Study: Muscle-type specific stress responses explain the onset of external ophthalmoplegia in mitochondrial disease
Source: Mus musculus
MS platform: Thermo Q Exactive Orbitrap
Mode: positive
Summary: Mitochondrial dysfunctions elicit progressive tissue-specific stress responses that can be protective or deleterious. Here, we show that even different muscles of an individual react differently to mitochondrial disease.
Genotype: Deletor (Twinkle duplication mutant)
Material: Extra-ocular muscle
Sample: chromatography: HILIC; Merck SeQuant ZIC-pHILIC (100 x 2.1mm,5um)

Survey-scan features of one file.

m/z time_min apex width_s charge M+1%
167.154 0.13 3.2e5 22 - -
160.076 0.34 1.8e6 22 - -
160.076 0.46 1.5e6 8 - -
104.071 0.56 1.3e6 5 - -
313.176 0.88 1.1e5 122 - -
104.071 0.90 1.5e6 35 - -
178.105 0.90 1.0e5 80 - -
160.076 0.96 2.0e6 37 1 12
186.222 0.96 3.0e5 85 1 18
82.053 1.06 1.5e6 39 - -
132.077 1.06 2.8e5 5 - -
146.980 1.08 1.9e5 116 - -
104.071 1.22 1.6e6 13 - -
114.066 1.22 1.2e6 71 - -
132.077 1.22 9.2e5 5 - -
139.018 1.22 3.9e5 53 - -
97.991 1.22 1.4e5 16 - -
160.076 1.36 1.7e6 25 - -
193.134 1.36 1.7e5 121 - -
58.065 1.48 1.3e5 42 - -
104.071 1.52 1.5e6 10 - -
59.061 1.52 7.4e5 78 1 3
132.077 1.52 3.6e5 5 - -
250.051 1.54 4.8e5 103 1 8
224.128 1.54 4.1e5 121 - -
144.982 1.54 4.1e5 115 - -
234.077 1.54 3.9e5 106 1 7
74.098 1.54 9.9e4 8 - -
82.053 1.62 1.7e6 29 - -
114.066 1.62 1.3e6 14 - -
160.076 1.62 1.1e6 24 - -
104.071 1.86 1.4e6 11 - -
104.107 1.86 1.8e5 13 - -
132.077 1.92 6.8e5 5 - -
290.189 2.00 7.9e5 6 3 50
323.528 2.00 1.8e5 5 3 55
256.165 2.00 1.7e5 113 - -
328.200 2.00 1.6e5 6 3 45
304.865 2.00 1.1e5 6 - -
202.107 2.00 8.9e4 10 - -
492.324 2.02 6.0e5 9 - -
350.207 2.02 4.0e5 11 2 47
475.297 2.02 1.5e5 8 - -
384.582 2.02 1.1e5 6 - -
444.405 2.04 3.5e5 13 - -
472.436 2.04 1.3e5 8 - -
383.352 2.06 1.9e5 14 - -
411.383 2.06 1.1e5 6 - -
542.477 2.06 1.1e5 7 - -
414.394 2.06 9.3e4 7 - -
742.500 2.08 1.3e6 10 1 47
434.780 2.08 6.1e5 12 2 60
355.321 2.08 5.8e5 16 - -
515.289 2.08 4.9e5 10 1 28
399.347 2.08 4.5e5 8 - -
427.378 2.08 4.2e5 15 - -
442.389 2.08 3.3e5 10 - -
570.509 2.08 2.3e5 8 - -
413.362 2.08 1.8e5 12 - -
365.212 2.08 1.7e5 5 - -
484.788 2.08 1.7e5 11 - -
708.511 2.08 1.5e5 7 - -
402.358 2.08 1.4e5 9 - -
444.298 2.08 1.3e5 8 - -
59.572 2.08 1.0e5 5 - -
714.520 2.10 1.4e6 15 1 39
79.494 2.10 1.4e6 13 - -
663.453 2.10 1.2e6 10 1 46
293.191 2.10 6.8e5 19 2 48
532.316 2.10 6.5e5 9 - -
79.382 2.10 4.4e5 7 - -
736.541 2.10 3.3e5 7 - -
383.315 2.10 3.0e5 15 - -
79.606 2.10 2.4e5 9 - -
460.293 2.10 2.3e5 12 - -
755.493 2.10 1.9e5 8 - -
423.347 2.10 1.3e5 6 - -
199.169 2.10 1.1e5 12 - -
307.129 2.11 5.4e5 13 - -
416.373 2.11 4.7e5 13 - -
473.317 2.11 3.1e5 8 - -
713.963 2.11 1.9e5 9 - -
400.378 2.11 1.8e5 9 - -
178.866 2.11 1.6e5 7 - -
455.409 2.11 1.5e5 11 - -
327.289 2.13 1.8e6 15 1 18
253.253 2.13 1.8e6 19 - -
473.191 2.13 1.3e6 13 1 32
79.607 2.13 1.2e6 10 - -
730.463 2.13 9.9e5 13 1 55
712.452 2.13 9.1e5 12 - -
529.254 2.13 7.2e5 12 1 36
178.615 2.13 4.9e5 15 - -
490.344 2.13 4.6e5 12 - -
414.357 2.13 4.5e5 13 1 42
141.066 2.13 4.5e5 13 - -
441.788 2.13 3.9e5 12 2 52
392.288 2.13 3.8e5 14 - -
386.363 2.13 3.2e5 9 - -
531.408 2.13 3.0e5 7 - -
428.373 2.13 2.9e5 15 - -
387.330 2.13 2.7e5 10 - -
59.573 2.13 2.6e5 8 - -
219.168 2.13 2.4e5 10 - -
397.331 2.13 2.4e5 12 - -
363.191 2.13 2.2e5 8 - -
444.368 2.13 2.2e5 12 - -
259.169 2.13 2.2e5 5 - -
484.400 2.13 1.8e5 7 - -
458.420 2.13 1.7e5 11 - -
342.272 2.13 1.7e5 5 - -
393.336 2.13 1.7e5 9 - -
75.607 2.13 1.6e5 5 - -
178.491 2.13 1.4e5 5 - -
344.316 2.15 1.2e6 19 1 23
159.076 2.15 1.2e6 22 - -
746.458 2.15 9.3e5 12 1 45
585.316 2.15 6.8e5 12 1 57
303.232 2.15 4.6e5 12 - -
735.398 2.15 4.1e5 15 1 37
369.336 2.15 2.8e5 12 - -
458.384 2.15 2.5e5 9 - -
353.305 2.15 2.5e5 17 - -
800.504 2.15 2.3e5 7 - -
713.423 2.15 2.2e5 5 - -
530.348 2.15 1.3e5 8 - -
585.374 2.17 9.5e5 14 1 37
341.305 2.17 8.4e5 20 - -
462.146 2.17 4.6e5 13 - -
610.184 2.17 4.6e5 9 1 56
604.442 2.17 2.9e5 12 - -
715.555 2.17 2.6e5 10 - -
425.306 2.17 2.5e5 3 - -
69.070 2.17 2.2e5 5 - -
418.331 2.17 2.1e5 8 - -
728.448 2.17 2.0e5 8 - -
396.241 2.17 1.6e5 7 - -
485.290 2.19 1.3e6 12 1 28
372.311 2.19 7.4e5 20 - -
718.480 2.19 6.3e5 14 - -
337.274 2.19 6.0e5 24 - -
526.431 2.19 5.0e5 12 - -
374.289 2.19 5.0e5 17 - -
390.286 2.19 4.3e5 16 - -
388.342 2.19 4.2e5 22 - -
419.316 2.19 4.1e5 20 - -
400.342 2.19 4.0e5 16 - -
369.300 2.19 3.9e5 16 - -
713.457 2.19 3.7e5 14 - -
351.289 2.19 3.7e5 16 - -
460.363 2.19 3.6e5 9 - -
430.353 2.19 3.3e5 10 - -
416.337 2.19 2.9e5 13 - -
385.331 2.19 2.8e5 13 - -
719.423 2.19 2.7e5 14 - -
590.427 2.19 2.5e5 10 - -
324.262 2.19 2.5e5 6 - -
55.812 2.19 2.4e5 10 - -
472.363 2.19 2.1e5 9 - -
472.399 2.19 2.0e5 14 - -
263.237 2.21 1.8e6 24 - -
358.295 2.21 1.1e6 13 1 25
384.772 2.21 8.8e5 17 2 60
341.269 2.21 7.7e5 19 - -
325.274 2.21 7.3e5 24 - -
386.326 2.21 7.2e5 19 - -
482.405 2.21 7.0e5 17 - -
245.226 2.21 6.7e5 21 - -
599.391 2.21 6.0e5 15 1 42
371.316 2.21 5.0e5 16 - -
366.373 2.21 4.6e5 22 - -
399.251 2.21 4.4e5 12 - -
636.592 2.21 4.1e5 9 - -
677.683 2.21 3.0e5 9 - -
367.284 2.21 2.8e5 12 - -
546.400 2.21 2.7e5 12 - -
322.274 2.21 2.5e5 14 - -
410.276 2.21 2.4e5 12 - -
408.368 2.21 2.4e5 9 - -
407.279 2.21 2.3e5 9 - -
540.161 2.21 2.3e5 10 - -
434.326 2.21 2.2e5 8 - -
285.242 2.23 2.0e6 20 - -
253.216 2.23 1.6e6 23 - -
391.284 2.23 1.5e6 21 - -
343.284 2.23 8.0e5 19 - -
353.324 2.23 7.2e5 19 - -
458.347 2.23 5.7e5 17 - -
235.206 2.23 5.1e5 24 - -
356.372 2.23 5.0e5 29 - -
307.263 2.23 4.3e5 21 - -
329.288 2.23 4.2e5 13 - -
418.353 2.23 3.5e5 14 - -
374.326 2.23 2.7e5 10 - -
351.253 2.23 2.7e5 10 - -
367.321 2.23 2.5e5 12 - -
55.054 2.23 2.0e5 9 - -
359.315 2.25 1.4e6 23 1 15
302.269 2.25 1.4e6 29 - -
360.310 2.25 1.2e6 16 1 27
